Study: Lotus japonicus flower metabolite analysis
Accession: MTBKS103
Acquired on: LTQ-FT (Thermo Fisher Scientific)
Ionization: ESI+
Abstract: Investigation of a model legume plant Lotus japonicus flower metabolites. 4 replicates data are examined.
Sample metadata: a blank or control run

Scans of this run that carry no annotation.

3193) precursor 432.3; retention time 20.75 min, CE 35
| mz | INTENSITY |
| --- | --- |
| 415.3 | 100 |
| 416.2 | 16 |

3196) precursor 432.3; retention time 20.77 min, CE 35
| mz | INTENSITY |
| --- | --- |
| 415.2 | 100 |
| 416.3 | 14 |

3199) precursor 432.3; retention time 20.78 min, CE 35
| mz | INTENSITY |
| --- | --- |
| 415.3 | 100 |
| 416.2 | 14 |

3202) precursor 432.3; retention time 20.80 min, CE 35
| mz | INTENSITY |
| --- | --- |
| 415.3 | 100 |
| 416.3 | 17 |

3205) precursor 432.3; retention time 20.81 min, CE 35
| mz | INTENSITY |
| --- | --- |
| 415.2 | 100 |
| 416.3 | 18 |

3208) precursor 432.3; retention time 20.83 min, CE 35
| mz | INTENSITY |
| --- | --- |
| 415.2 | 100 |
| 416.2 | 17 |

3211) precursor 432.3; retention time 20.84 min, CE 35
| mz | INTENSITY |
| --- | --- |
| 415.3 | 100 |
| 416.3 | 17 |

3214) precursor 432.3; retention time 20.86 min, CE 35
| mz | INTENSITY |
| --- | --- |
| 415.2 | 100 |
| 416.2 | 17 |

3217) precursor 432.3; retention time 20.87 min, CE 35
| mz | INTENSITY |
| --- | --- |
| 415.2 | 100 |
| 416.2 | 19 |

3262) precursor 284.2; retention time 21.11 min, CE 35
| mz | INTENSITY |
| --- | --- |
| 239.1 | 100 |
| 240.1 | 10 |

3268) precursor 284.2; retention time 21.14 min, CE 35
| mz | INTENSITY |
| --- | --- |
| 239.1 | 100 |
| 240.1 | 9 |

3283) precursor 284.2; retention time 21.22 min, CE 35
| mz | INTENSITY |
| --- | --- |
| 239.2 | 100 |
| 240.2 | 8 |

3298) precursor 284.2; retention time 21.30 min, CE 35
| mz | INTENSITY |
| --- | --- |
| 239.1 | 100 |
| 240.2 | 8 |

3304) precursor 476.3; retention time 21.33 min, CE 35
| mz | INTENSITY |
| --- | --- |
| 459.2 | 100 |
| 460.2 | 18 |

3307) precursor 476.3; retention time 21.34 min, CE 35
| mz | INTENSITY |
| --- | --- |
| 459.2 | 100 |
| 460.2 | 18 |

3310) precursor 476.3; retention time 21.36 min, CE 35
| mz | INTENSITY |
| --- | --- |
| 459.3 | 100 |
| 460.2 | 17 |

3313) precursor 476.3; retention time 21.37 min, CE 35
| mz | INTENSITY |
| --- | --- |
| 459.2 | 100 |
| 460.3 | 18 |

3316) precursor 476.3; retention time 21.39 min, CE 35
| mz | INTENSITY |
| --- | --- |
| 459.2 | 100 |
| 460.3 | 21 |

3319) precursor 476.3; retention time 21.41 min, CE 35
| mz | INTENSITY |
| --- | --- |
| 459.2 | 100 |
| 460.2 | 21 |

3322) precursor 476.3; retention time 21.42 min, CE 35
| mz | INTENSITY |
| --- | --- |
| 459.3 | 100 |
| 460.2 | 19 |

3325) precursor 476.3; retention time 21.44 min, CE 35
| mz | INTENSITY |
| --- | --- |
| 459.2 | 100 |
| 460.2 | 21 |

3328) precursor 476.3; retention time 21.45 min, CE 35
| mz | INTENSITY |
| --- | --- |
| 459.2 | 100 |
| 460.2 | 18 |

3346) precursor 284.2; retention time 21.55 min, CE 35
| mz | INTENSITY |
| --- | --- |
| 239.1 | 100 |
| 240.1 | 8 |

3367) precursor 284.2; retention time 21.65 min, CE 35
| mz | INTENSITY |
| --- | --- |
| 239.1 | 100 |
| 240.1 | 8 |

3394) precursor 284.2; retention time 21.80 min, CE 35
| mz | INTENSITY |
| --- | --- |
| 239.2 | 100 |
| 240.1 | 7 |

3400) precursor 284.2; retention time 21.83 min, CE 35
| mz | INTENSITY |
| --- | --- |
| 239.1 | 100 |
| 240.1 | 9 |

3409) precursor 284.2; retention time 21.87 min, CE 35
| mz | INTENSITY |
| --- | --- |
| 239.1 | 100 |
| 240.1 | 9 |

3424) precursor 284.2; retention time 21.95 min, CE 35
| mz | INTENSITY |
| --- | --- |
| 239.2 | 100 |
| 240.3 | 9 |

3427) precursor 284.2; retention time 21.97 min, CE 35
| mz | INTENSITY |
| --- | --- |
| 239.1 | 100 |
| 240.2 | 8 |

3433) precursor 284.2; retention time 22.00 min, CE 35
| mz | INTENSITY |
| --- | --- |
| 239.1 | 100 |
| 240.2 | 8 |
